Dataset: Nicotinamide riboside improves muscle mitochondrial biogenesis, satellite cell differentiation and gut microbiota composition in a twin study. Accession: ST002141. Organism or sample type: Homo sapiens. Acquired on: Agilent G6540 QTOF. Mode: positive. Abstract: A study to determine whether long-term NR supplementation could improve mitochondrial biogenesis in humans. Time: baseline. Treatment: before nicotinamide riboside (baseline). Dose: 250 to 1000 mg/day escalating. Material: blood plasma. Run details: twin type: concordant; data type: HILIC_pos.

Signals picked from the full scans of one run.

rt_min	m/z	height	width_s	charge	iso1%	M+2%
11.78	234.223	7.7e2	6	-	-	-
11.78	440.378	6.3e2	10	-	-	-
11.78	454.377	6.2e2	11	-	-	-
11.78	369.347	5.9e2	27	-	-	-
11.78	125.070	4.0e2	9	-	-	-
11.79	243.135	8.9e2	14	-	-	-
11.79	429.339	5.6e2	53	-	-	-
11.79	323.288	5.5e2	9	-	-	-
11.79	225.125	4.2e2	7	-	-	-
11.79	206.138	4.2e2	8	-	-	-
11.80	256.228	5.2e2	6	-	-	-
11.80	172.133	4.5e2	22	-	-	-
11.80	356.074	4.1e2	5	-	-	-
11.80	133.083	3.9e2	6	-	-	-
11.81	644.494	1.0e3	37	-	-	-
11.81	72.044	9.3e2	4	-	-	-
11.81	337.325	8.2e2	36	-	-	-
11.81	313.329	7.0e2	15	-	-	-
11.81	193.141	6.0e2	5	-	-	-
11.81	182.134	4.5e2	10	-	-	-
11.81	133.105	3.9e2	8	-	-	-
11.82	243.211	6.8e2	6	-	-	-
11.82	484.394	6.1e2	5	-	-	-
11.82	388.254	4.3e2	13	-	-	-
11.83	294.251	5.4e2	7	-	-	-
11.83	181.168	4.4e2	4	-	-	-
11.83	209.199	3.9e2	7	-	-	-
11.84	256.175	6.0e2	11	-	-	-
11.84	319.288	5.7e2	7	-	-	-
11.84	300.200	5.4e2	7	-	-	-
11.84	496.339	5.3e2	4	-	-	-
11.84	616.483	4.6e2	18	-	-	-
11.84	226.123	4.6e2	7	-	-	-
11.84	149.023	3.9e2	5	-	-	-
11.85	407.337	4.1e2	4	-	-	-
11.86	227.174	1.9e3	18	-	-	-
11.86	114.065	5.0e2	9	-	-	-
11.86	364.308	5.0e2	4	-	-	-
11.86	270.279	4.5e2	4	-	-	-
11.86	306.280	4.2e2	15	-	-	-
11.86	153.101	4.0e2	9	-	-	-
11.87	297.240	4.9e2	9	-	-	-
11.87	708.508	4.6e2	27	-	-	-
11.87	572.459	4.4e2	13	-	-	-
11.88	171.151	4.8e2	5	-	-	-
11.88	711.208	4.6e2	29	-	-	-
11.88	294.209	4.2e2	12	-	-	-
11.88	170.154	3.8e2	6	-	-	-
11.88	210.162	3.7e2	3	-	-	-
11.90	334.307	7.6e2	12	-	-	-
11.90	688.519	6.5e2	40	-	-	-
11.90	283.280	4.6e2	11	-	-	-
11.90	318.024	4.3e2	8	-	-	-
11.90	163.131	3.9e2	5	-	-	-
11.91	90.935	9.2e2	9	-	-	-
11.91	213.143	7.0e2	10	-	-	-
11.91	178.121	5.2e2	13	-	-	-
11.91	396.332	4.4e2	4	-	-	-
11.91	426.340	3.8e2	3	-	-	-
11.92	224.129	8.2e2	10	-	-	-
11.92	365.344	6.6e2	28	-	-	-
11.93	484.408	5.2e2	2	-	-	-
11.94	223.987	5.8e2	4	-	-	-
11.94	290.285	5.2e2	24	-	-	-
11.94	252.206	4.9e2	7	-	-	-
11.94	306.275	4.5e2	6	-	-	-
11.94	240.199	4.3e2	4	-	-	-
11.95	122.054	1.2e3	49	-	-	-
11.95	234.098	8.2e2	8	-	-	-
11.95	309.296	7.0e2	6	-	-	-
11.95	244.262	6.6e2	9	-	-	-
11.95	366.318	4.1e2	5	-	-	-
11.95	252.123	3.7e2	13	-	-	-
11.96	223.990	5.8e2	13	-	-	-
11.96	372.347	5.6e2	25	-	-	-
11.96	235.133	5.3e2	13	-	-	-
11.96	396.357	4.7e2	12	-	-	-
11.96	255.206	3.8e2	9	-	-	-
11.97	218.077	6.8e2	10	-	-	-
11.97	208.169	5.8e2	6	-	-	-
11.97	288.252	4.5e2	11	-	-	-
11.97	121.088	4.4e2	14	-	-	-
11.97	716.550	4.1e2	31	-	-	-
11.97	604.381	3.7e2	10	-	-	-
11.98	351.329	9.9e2	9	-	-	-
11.98	283.175	7.7e2	7	-	-	-
11.98	422.346	6.1e2	30	-	-	-
11.98	311.186	5.7e2	7	-	-	-
11.98	128.107	4.8e2	20	-	-	-
11.98	126.110	4.5e2	7	-	-	-
11.99	242.221	9.1e2	16	-	-	-
11.99	498.404	5.4e2	21	-	-	-
11.99	496.340	5.1e2	18	-	-	-
11.99	251.182	4.8e2	5	-	-	-
11.99	167.117	4.4e2	9	-	-	-
11.99	156.139	4.3e2	12	-	-	-
11.99	453.343	4.1e2	12	-	-	-
12.00	354.337	7.2e2	15	-	-	-
12.00	206.191	6.7e2	15	-	-	-
12.00	251.186	6.6e2	7	-	-	-
12.00	178.159	6.3e2	35	-	-	-
12.00	185.164	5.6e2	9	-	-	-
12.00	508.544	5.1e2	12	-	-	-
12.00	141.103	4.5e2	13	-	-	-
12.00	318.025	4.2e2	10	-	-	-
12.00	227.209	3.8e2	6	-	-	-
12.01	213.197	7.6e2	14	-	-	-
12.01	230.175	6.5e2	5	-	-	-
12.01	251.156	6.1e2	13	-	-	-
12.01	344.228	5.3e2	18	-	-	-
12.02	164.143	7.2e2	13	-	-	-
12.02	319.285	6.8e2	15	-	-	-
12.02	352.317	6.4e2	5	-	-	-
12.02	406.200	3.9e2	12	-	-	-
12.03	227.171	1.8e3	4	-	-	-
12.03	199.131	1.3e3	4	-	-	-
12.03	226.121	5.7e2	5	-	-	-
12.04	195.149	1.0e3	5	-	-	-
12.04	172.169	5.7e2	20	-	-	-
12.04	484.402	5.2e2	7	-	-	-
12.04	183.149	5.0e2	7	-	-	-
12.04	383.400	4.1e2	4	-	-	-
12.05	114.091	8.3e2	6	-	-	-
12.05	176.143	6.3e2	32	-	-	-
12.05	294.250	4.5e2	13	-	-	-
12.05	223.218	4.5e2	3	-	-	-
12.05	196.127	3.9e2	9	-	-	-
12.06	300.202	4.7e2	10	-	-	-
12.06	144.138	4.4e2	17	-	-	-
12.06	394.310	4.0e2	8	-	-	-
12.06	240.201	3.9e2	6	-	-	-
12.06	225.124	3.8e2	3	-	-	-
12.07	181.170	6.0e2	15	-	-	-
12.07	392.291	5.4e2	9	-	-	-
12.07	211.144	5.3e2	13	-	-	-
12.07	238.188	3.7e2	21	-	-	-
12.08	198.157	5.4e2	5	-	-	-
12.08	123.055	4.8e2	11	-	-	-
12.08	421.353	3.8e2	7	-	-	-
12.10	372.271	6.0e2	4	-	-	-
12.10	454.375	5.4e2	8	-	-	-
12.10	209.203	4.7e2	3	-	-	-
12.10	379.323	4.0e2	5	-	-	-
12.10	382.328	3.9e2	2	-	-	-
12.11	153.138	6.2e2	31	-	-	-
12.11	365.341	5.1e2	4	-	-	-
12.11	153.101	4.1e2	11	-	-	-
12.11	288.253	4.1e2	18	-	-	-
12.12	199.129	1.2e3	6	-	-	-
12.12	147.983	9.2e2	7	-	-	-
12.12	206.102	5.3e2	10	-	-	-
12.12	298.046	5.1e2	12	-	-	-
12.12	198.184	3.8e2	12	-	-	-
12.12	141.959	3.8e2	7	-	-	-
12.13	168.124	1.1e3	2	-	-	-
12.13	356.077	5.3e2	17	-	-	-
12.13	172.133	5.2e2	6	-	-	-
12.13	267.171	3.9e2	4	-	-	-
12.13	352.328	3.8e2	9	-	-	-
12.14	171.149	5.6e2	13	-	-	-
12.14	325.200	5.4e2	2	-	-	-
12.14	224.129	4.9e2	16	-	-	-
12.14	349.293	3.8e2	6	-	-	-
12.15	542.432	4.3e2	6	-	-	-
12.16	227.176	1.9e3	4	-	-	-
12.16	170.128	6.4e2	7	-	-	-
12.16	297.243	5.0e2	28	-	-	-
12.17	352.319	7.5e2	5	-	-	-
12.17	300.205	5.3e2	4	-	-	-
12.17	169.092	4.5e2	3	-	-	-
12.18	225.195	5.1e2	18	-	-	-
12.18	183.102	4.3e2	7	-	-	-
12.19	136.051	1.2e3	3	-	-	-
12.19	410.347	5.6e2	18	-	-	-
12.19	255.203	4.9e2	9	-	-	-
12.19	272.226	4.4e2	6	-	-	-
12.20	147.092	6.5e2	7	-	-	-
12.20	211.090	4.3e2	4	-	-	-
12.20	364.142	4.2e2	6	-	-	-
12.20	172.098	3.9e2	4	-	-	-
12.20	135.056	3.8e2	12	-	-	-
12.21	372.275	6.7e2	18	-	-	-
12.21	311.183	4.5e2	4	-	-	-
12.21	528.435	4.4e2	10	-	-	-
12.21	169.086	4.4e2	15	-	-	-
12.21	572.449	4.3e2	4	-	-	-
12.21	268.225	3.7e2	13	-	-	-
12.22	234.096	7.4e2	3	-	-	-
12.22	256.174	5.8e2	10	-	-	-
12.22	396.358	5.8e2	14	-	-	-
12.22	365.341	4.2e2	6	-	-	-
12.23	223.216	5.6e2	13	-	-	-
12.23	372.344	5.2e2	3	-	-	-
12.23	572.459	4.6e2	8	-	-	-
12.23	208.168	4.5e2	5	-	-	-
12.24	156.112	6.1e2	15	-	-	-
12.24	133.075	5.9e2	7	-	-	-
12.24	178.123	4.0e2	5	-	-	-
12.24	346.130	3.9e2	5	-	-	-
12.25	152.101	4.9e2	7	-	-	-
